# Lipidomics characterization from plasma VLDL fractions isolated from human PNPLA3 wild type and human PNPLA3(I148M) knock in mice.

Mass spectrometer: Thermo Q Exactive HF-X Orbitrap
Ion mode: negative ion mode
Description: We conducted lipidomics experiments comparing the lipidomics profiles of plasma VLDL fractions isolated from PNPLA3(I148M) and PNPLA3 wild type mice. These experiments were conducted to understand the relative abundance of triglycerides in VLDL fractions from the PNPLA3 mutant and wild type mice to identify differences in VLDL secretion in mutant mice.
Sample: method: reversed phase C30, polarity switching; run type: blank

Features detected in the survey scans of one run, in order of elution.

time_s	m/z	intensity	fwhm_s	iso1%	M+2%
1415	221.9994	1.5e5	9	-	-
1415	536.8853	1.1e5	6	-	-
1416	249.2128	2.0e5	16	-	-
1416	508.8943	1.6e5	26	-	-
1416	384.0832	1.5e5	18	-	-
1416	548.8832	1.5e5	16	-	-
1417	1020.0332	2.3e5	26	-	-
1417	1001.0479	2.2e5	61	-	-
1417	248.7754	2.1e5	30	-	-
1417	386.1301	1.8e5	4	-	-
1417	948.9416	1.6e5	27	-	-
1417	345.2637	1.4e5	9	-	-
1417	490.8589	1.2e5	14	-	-
1417	698.6617	1.2e5	10	-	-
1417	228.9054	9.8e4	7	-	-
1418	272.0506	2.7e5	113	-	-
1418	586.5351	2.0e5	15	-	-
1418	837.8182	1.9e5	36	-	-
1418	767.7480	1.7e5	10	-	-
1418	1007.9989	1.5e5	10	-	-
1418	556.8710	1.1e5	5	-	-
1419	933.9232	2.0e5	27	-	-
1419	469.4270	1.7e5	7	-	-
1419	280.9668	1.4e5	4	-	-
1420	401.3261	2.0e5	22	-	-
1420	586.8383	1.7e5	69	-	-
1420	639.5618	1.4e5	15	-	-
1420	513.4306	1.3e5	8	-	-
1420	959.0009	2.7e5	29	-	-
1420	829.8775	2.1e5	120	-	-
1420	456.8981	1.8e5	14	-	-
1420	511.4555	1.4e5	8	-	-
1420	975.9688	9.3e4	8	-	-
1421	793.7650	2.8e5	34	73	-
1421	727.6010	2.6e5	80	-	-
1421	920.9104	2.4e5	120	-	-
1421	848.8535	2.1e5	40	-	-
1421	227.0282	1.7e5	8	-	-
1421	1129.0081	1.7e5	10	-	-
1421	204.9700	1.6e5	23	-	-
1421	715.6144	1.5e5	8	-	-
1421	213.0991	1.2e5	8	-	-
1422	1966.9339	1.4e5	10	-	-
1422	952.9381	1.4e5	10	-	-
1422	313.0464	1.4e5	5	-	-
1422	1021.0374	1.3e5	5	-	-
1422	562.9436	1.1e5	7	-	-
1423	492.8564	2.0e5	171	-	-
1423	878.8641	2.0e5	29	-	-
1423	511.4366	1.5e5	16	-	-
1423	331.1129	1.2e5	9	-	-
1424	373.2948	1.9e5	10	-	-
1424	798.6077	1.8e5	22	-	-
1424	314.9529	1.5e5	8	-	-
1424	490.9628	1.4e5	9	-	-
1424	802.8482	1.4e5	6	-	-
1424	228.9054	1.3e5	15	-	-
1424	1056.1090	1.2e5	11	-	-
1425	1100.9766	1.7e5	28	-	-
1425	466.9448	1.7e5	29	-	-
1425	1036.0290	1.3e5	7	-	-
1426	727.6494	1.6e5	33	-	-
1426	822.8004	1.5e5	36	-	-
1426	378.9188	1.4e5	36	-	-
1426	530.4703	1.4e5	42	-	-
1426	1048.0648	1.4e5	6	-	-
1426	314.1089	1.1e5	6	-	-
1427	710.6478	2.0e5	70	-	-
1427	233.9308	1.6e5	69	-	-
1427	394.9760	1.5e5	5	-	-
1427	829.8386	1.4e5	5	-	-
1427	333.9386	1.4e5	23	-	-
1427	280.9669	1.3e5	6	-	-
1427	694.6836	1.2e5	5	-	-
1427	850.8320	2.3e5	90	-	-
1427	247.9800	1.9e5	17	-	-
1427	202.9287	1.5e5	9	-	-
1427	655.6148	1.4e5	12	-	-
1427	290.1105	1.1e5	9	-	-
1428	1007.9977	1.6e5	13	-	-
1428	498.4431	9.7e4	11	-	-
1429	224.8455	2.3e5	17	-	-
1429	515.4566	1.7e5	9	-	-
1429	292.0904	1.6e5	14	-	-
1429	284.9428	1.5e5	7	-	-
1429	748.6206	1.2e5	4	-	-
1430	1767.9565	1.7e5	10	-	-
1430	1202.0274	1.7e5	32	-	-
1430	1667.9637	1.6e5	39	-	-
1430	273.1206	1.4e5	9	-	-
1430	1012.8757	1.3e5	11	-	-
1430	498.4231	1.1e5	9	-	-
1431	472.9363	1.5e5	6	-	-
1431	278.1110	1.4e5	18	-	-
1431	460.8923	1.4e5	15	-	-
1431	317.0969	1.1e5	4	-	-
1432	1029.0787	1.4e5	12	-	-
1432	274.9767	1.3e5	13	-	-
1432	490.8587	1.3e5	9	-	-
1433	357.1531	2.7e5	30	-	-
1433	1029.8748	2.0e5	106	-	-
1433	294.1794	1.7e5	15	-	-
1433	558.5026	1.4e5	15	-	-
1433	844.8955	1.3e5	16	-	-
1434	264.9344	1.8e5	88	-	-
1434	458.8949	1.6e5	14	-	-
1434	777.7698	1.6e5	18	-	-
1434	727.6497	1.3e5	18	-	-
1434	638.5994	1.1e5	6	-	-
1434	749.7388	2.2e5	31	-	-
1434	1239.1323	1.9e5	32	-	-
1434	494.8530	1.7e5	13	-	-
1434	857.9094	1.5e5	16	-	-
1434	282.0983	1.5e5	22	-	-
1435	952.9384	1.5e5	12	-	-
1435	371.1687	1.3e5	26	-	-
1436	815.8611	2.4e5	157	-	-
1436	788.8327	1.9e5	56	-	-
1436	314.9529	1.2e5	4	-	-
1436	247.7954	1.0e5	6	-	-
1437	947.9382	2.3e5	46	-	-
1437	249.2191	1.9e5	13	-	-
1437	344.0908	1.7e5	10	-	-
1437	703.7349	1.7e5	23	-	-
1437	718.7551	1.5e5	15	-	-
1437	526.4547	1.3e5	7	-	-
1438	280.9669	1.8e5	17	-	-
1438	466.9446	1.4e5	5	-	-
1439	973.0165	2.5e5	135	-	-
1439	964.9745	1.9e5	95	-	-
1439	934.9254	1.7e5	30	-	-
1439	1173.9976	1.6e5	36	-	-
1439	627.5827	1.6e5	49	-	-
1439	988.9185	1.6e5	4	-	-
1439	609.5428	1.5e5	11	-	-
1439	1005.9788	1.3e5	10	-	-
1439	1129.0094	1.3e5	7	-	-
1439	761.6066	1.2e5	9	-	-
1440	426.9512	1.6e5	113	-	-
1440	286.0269	1.6e5	13	-	-
1440	923.9025	1.5e5	14	-	-
1440	1000.0444	2.5e5	94	-	-
1440	1014.0611	2.2e5	49	-	-
1440	1048.0635	1.6e5	11	75	-
1440	530.4710	1.5e5	16	-	-
1440	816.8643	1.4e5	11	-	-
1440	511.4553	1.4e5	61	-	-
1441	803.7452	1.5e5	30	-	-
1441	508.8931	1.1e5	9	-	-
1442	852.8485	1.9e5	20	-	-
1442	732.7703	1.9e5	62	-	-
1442	292.0903	1.8e5	35	-	-
1442	931.9451	1.8e5	16	-	-
1442	1667.9628	1.7e5	12	-	-
1442	960.9789	1.2e5	8	-	-
1442	584.8411	1.2e5	10	-	-
1443	665.6489	2.7e5	28	-	-
1443	774.8168	2.0e5	22	-	-
1443	798.6067	1.8e5	7	-	-
1443	373.2950	1.6e5	12	-	-
1443	625.6053	1.4e5	20	-	-
1443	289.2007	1.4e5	5	-	-
1444	472.4076	2.9e5	71	-	-
1444	854.9621	2.2e5	61	-	-
1444	1001.0479	1.6e5	14	-	-
1444	284.9429	1.4e5	16	-	-
1444	1467.9758	1.2e5	8	-	-
1445	224.8422	2.4e5	20	-	-
1445	440.4196	2.1e5	120	-	-
1445	249.1496	2.1e5	72	-	-
1445	656.8864	1.8e5	29	-	-
1445	367.9069	1.6e5	17	-	-
1445	239.1293	1.4e5	13	-	-
1445	1833.9389	1.4e5	11	-	-
1445	250.1595	1.3e5	6	-	-
1446	766.7377	2.1e5	8	-	-
1446	294.9516	1.4e5	16	-	-
1447	311.1692	2.1e5	94	-	-
1447	506.8726	1.8e5	20	-	-
1447	315.0820	1.4e5	9	-	-
1447	374.9071	2.2e5	42	-	-
1447	951.9334	2.2e5	22	-	-
1447	1064.0576	1.8e5	8	-	-
1447	757.6482	1.7e5	31	-	-
1447	749.7392	1.2e5	10	-	-
1447	314.1091	1.2e5	15	-	-
1448	526.4545	1.4e5	15	-	-
1448	466.9445	1.2e5	12	-	-
1449	777.7708	1.9e5	5	-	-
1449	987.0332	1.7e5	38	-	-
1449	639.6239	1.6e5	13	-	-
1449	467.9480	1.6e5	9	-	-
1449	961.9533	1.6e5	12	-	-
1449	1036.0269	1.5e5	20	-	-
1449	795.7802	1.4e5	12	-	-
1449	554.5258	1.2e5	7	-	-
1451	1257.0880	1.7e5	18	-	-
1451	384.0832	1.6e5	32	-	-
1451	763.6055	1.3e5	7	-	-
1451	490.8589	1.2e5	14	-	-
1452	567.4984	2.3e5	153	-	-
1452	490.9626	1.9e5	32	-	-
1452	221.9994	1.4e5	5	-	-
1452	444.9734	1.4e5	18	-	-
1453	1020.0333	2.0e5	62	-	-
1453	931.9448	1.4e5	5	-	-
1453	773.8135	2.5e5	134	-	-
1453	809.7867	2.0e5	85	-	-
1453	558.5023	1.9e5	7	-	-
1453	980.9700	1.9e5	7	-	-
1453	993.0064	1.5e5	8	-	-
1453	508.8941	1.5e5	15	-	-
1453	1767.9559	1.4e5	15	-	-
1453	282.9425	1.3e5	10	-	-
1453	276.1040	1.1e5	10	-	-
1454	801.8452	2.5e5	195	-	-
1454	278.1109	1.7e5	28	-	-
1454	469.4268	1.7e5	32	-	-
1454	285.9675	1.6e5	32	-	-
1454	878.8624	1.3e5	27	-	-
1455	231.1100	2.1e5	87	-	-
1455	857.9086	1.4e5	7	-	-
1455	421.9426	1.2e5	5	-	-
1456	248.9370	2.2e5	7	-	-
1456	829.8771	2.1e5	10	-	-
1456	1028.0761	1.9e5	22	-	-
1456	1007.9972	1.8e5	25	-	-
1456	1667.9610	1.6e5	8	-	-
1456	386.1300	1.3e5	36	-	-
1457	1144.9641	2.5e5	140	-	-
1457	923.9021	1.8e5	5	-	-
1457	816.8648	1.7e5	9	-	-
1457	249.1170	1.3e5	6	-	-
1457	213.0990	1.3e5	5	-	-
1458	367.9074	1.7e5	3	-	-
1458	273.1205	1.5e5	8	-	-
1458	269.1399	1.4e5	5	-	-
1458	426.4041	1.4e5	23	-	-
1458	515.4547	1.3e5	17	-	-
1458	904.9172	1.2e5	12	-	-
1458	1567.9689	1.2e5	10	-	-
1459	637.5963	2.3e5	29	-	-
1459	586.8383	1.4e5	6	-	-
1459	597.5730	1.3e5	7	-	-
1459	247.7952	1.3e5	8	-	-
1460	249.1739	1.4e5	9	-	-
1460	595.5294	1.4e5	20	-	-
1460	548.8831	1.2e5	8	-	-
1460	300.0816	1.2e5	9	-	-
1460	310.9312	1.9e5	39	-	-
1460	371.1688	1.6e5	8	-	-
1460	539.4873	1.1e5	7	-	-
1461	802.8487	1.6e5	7	-	-
1461	490.8590	1.3e5	16	-	-
1461	384.9492	1.3e5	16	-	-
1461	614.5677	1.2e5	6	-	-
1461	257.1255	1.2e5	6	-	-
1462	1256.0861	2.1e5	49	-	-
1462	287.0697	1.6e5	16	-	-
1462	315.0820	1.5e5	13	-	-
1462	318.0855	1.5e5	14	-	-
1462	746.7856	1.4e5	23	-	-
1462	239.1294	1.3e5	10	-	-
1463	627.5825	2.1e5	63	-	-
1463	248.7757	1.8e5	23	-	-
1463	506.8721	1.6e5	16	-	-
1463	314.1090	1.5e5	5	-	-
1463	472.9115	1.4e5	10	-	-
1463	732.7703	1.3e5	4	-	-
1463	542.8557	1.2e5	6	-	-
1463	952.9374	1.2e5	4	-	-
1463	466.9450	1.2e5	4	-	-
1464	230.0976	1.7e5	20	-	-
1464	383.3535	1.6e5	51	-	-
1464	805.8012	1.5e5	12	-	-
1465	232.9318	1.8e5	23	-	-
1465	1015.0642	1.4e5	6	-	-
1465	1567.9667	1.3e5	5	-	-
1466	384.0829	1.8e5	5	-	-
1466	294.9511	1.8e5	7	-	-
1466	229.0375	1.6e5	74	-	-
1466	344.0909	1.6e5	10	-	-
1466	642.5994	1.5e5	15	-	-
1466	229.0502	1.4e5	6	-	-
1466	936.9436	2.7e5	112	-	-
1466	744.5997	2.0e5	92	-	-
1466	394.9762	1.7e5	34	-	-
1466	727.6494	1.7e5	18	-	-
1466	460.8922	1.4e5	12	-	-
1466	989.9839	1.3e5	10	-	-
1466	1966.9424	1.3e5	4	-	-
1466	899.9551	1.2e5	8	-	-
1466	367.9068	1.1e5	5	-	-
1467	1257.0875	1.7e5	17	-	-
1467	300.9760	1.6e5	7	-	-
1467	906.8957	1.6e5	23	-	-
1467	457.1669	1.1e5	5	-	-
1468	1001.0488	2.0e5	8	-	-
1468	314.9530	1.9e5	15	-	-
1468	857.9080	1.6e5	11	-	-
1468	400.1089	1.5e5	8	-	-
1468	903.9117	1.5e5	10	-	-
1468	249.1170	1.4e5	7	-	-
1468	850.8314	1.3e5	31	-	-
1468	876.8853	1.0e5	8	-	-
1468	245.9890	1.0e5	8	-	-
1469	224.8461	2.4e5	10	-	-
1469	314.1090	1.7e5	32	-	-
1469	794.7688	1.6e5	33	-	-
1469	227.0281	1.4e5	15	-	-
1469	961.9544	1.4e5	13	-	-
1469	544.9675	1.3e5	6	-	-
1470	204.9700	1.9e5	34	-	-
1470	1202.0272	1.8e5	23	-	-
1470	760.8015	1.8e5	24	-	-
1470	798.6080	1.7e5	10	-	-
1470	469.4268	1.7e5	30	-	-
1470	1100.9787	1.3e5	10	-	-
1471	581.5129	2.2e5	112	-	-
1471	594.5922	2.2e5	92	-	-
1471	599.5511	1.9e5	125	-	-
1471	458.8949	1.8e5	79	-	-
1471	257.1256	1.3e5	10	-	-
1471	244.1066	1.3e5	19	-	-
1471	554.4856	1.2e5	6	-	-
1472	933.9239	2.0e5	48	-	-
1472	221.9995	1.3e5	8	-	-
1473	242.1764	2.7e5	37	-	-
1473	249.2130	2.4e5	82	-	-
1473	344.0910	1.3e5	12	-	-
1473	693.6803	1.3e5	7	-	-
1473	442.8949	2.0e5	39	-	-
1473	249.2194	1.8e5	8	-	-
1473	558.5027	1.7e5	21	-	-
1473	248.8277	1.6e5	36	-	-
1473	232.9317	1.5e5	16	-	-
1473	1267.1640	1.2e5	7	-	-
1473	508.8686	1.2e5	16	-	-
1473	284.9428	1.1e5	10	-	-
1474	443.3733	2.8e5	35	-	-
1474	556.8713	1.7e5	5	-	-
1474	871.9244	1.7e5	23	-	-
1474	358.0865	1.5e5	62	-	-
1474	460.8920	1.5e5	7	-	-
1474	201.1130	1.1e5	9	-	-
1475	665.6492	2.3e5	24	-	-
1475	515.4572	1.8e5	36	-	-
1475	304.1267	1.4e5	6	-	-
1475	269.1401	1.3e5	7	-	-
1476	1028.0759	2.1e5	36	-	-
1476	262.9895	1.3e5	9	-	-
1477	781.7554	2.7e5	51	-	-
1477	325.1846	2.3e5	108	-	-
1477	345.2638	2.1e5	18	-	-
1477	951.9338	1.5e5	10	-	-
1477	426.4046	1.5e5	4	-	-
1477	466.9448	1.4e5	35	-	-
1477	213.0990	1.3e5	7	-	-
1477	486.9523	1.3e5	8	-	-
1477	1129.0088	1.3e5	10	-	-
1477	805.7997	1.2e5	7	-	-
1478	1007.9961	2.0e5	36	-	-
1478	816.8641	1.7e5	5	-	-
1478	1238.1298	1.7e5	58	-	-
1478	788.8328	1.6e5	13	-	-
1478	313.0465	1.4e5	9	-	-
1478	1256.0870	1.1e5	15	-	-
1479	306.9195	2.7e5	203	-	-
1479	1567.9717	1.6e5	10	-	-
1479	993.0057	1.4e5	33	-	-
1479	1173.9982	1.4e5	6	-	-
1479	876.8857	1.3e5	5	-	-
1479	539.4878	9.6e4	5	-	-
1480	794.7687	1.8e5	16	-	-
1480	530.4705	1.7e5	17	-	-
1480	802.8485	1.7e5	15	-	-
1480	378.9188	1.4e5	29	-	-
1480	367.9072	1.4e5	14	-	-
1480	274.9766	1.1e5	26	-	-
1481	837.8182	1.7e5	65	-	-
1481	294.9516	1.5e5	9	-	-
1481	693.6798	1.4e5	9	-	-
1481	318.0857	1.4e5	5	-	-
1481	292.0904	1.3e5	8	-	-
1481	541.4616	1.3e5	5	-	-
1481	1048.0640	1.3e5	15	-	-
1481	761.6050	8.7e4	7	-	-
1482	1021.0376	1.9e5	10	-	-
1482	854.9624	1.7e5	60	-	-
1482	426.9853	1.7e5	171	-	-
1482	527.4914	1.4e5	4	-	-
1482	498.4431	1.3e5	6	-	-
1483	814.6026	2.6e5	57	-	-
1483	243.1173	1.5e5	8	-	-
1483	300.9762	1.4e5	8	-	-
1483	483.4252	1.2e5	13	-	-
1484	224.8419	2.3e5	18	-	-
1484	586.5352	2.0e5	56	-	-
1484	456.8981	2.0e5	55	-	-
1484	472.9108	1.7e5	9	-	-
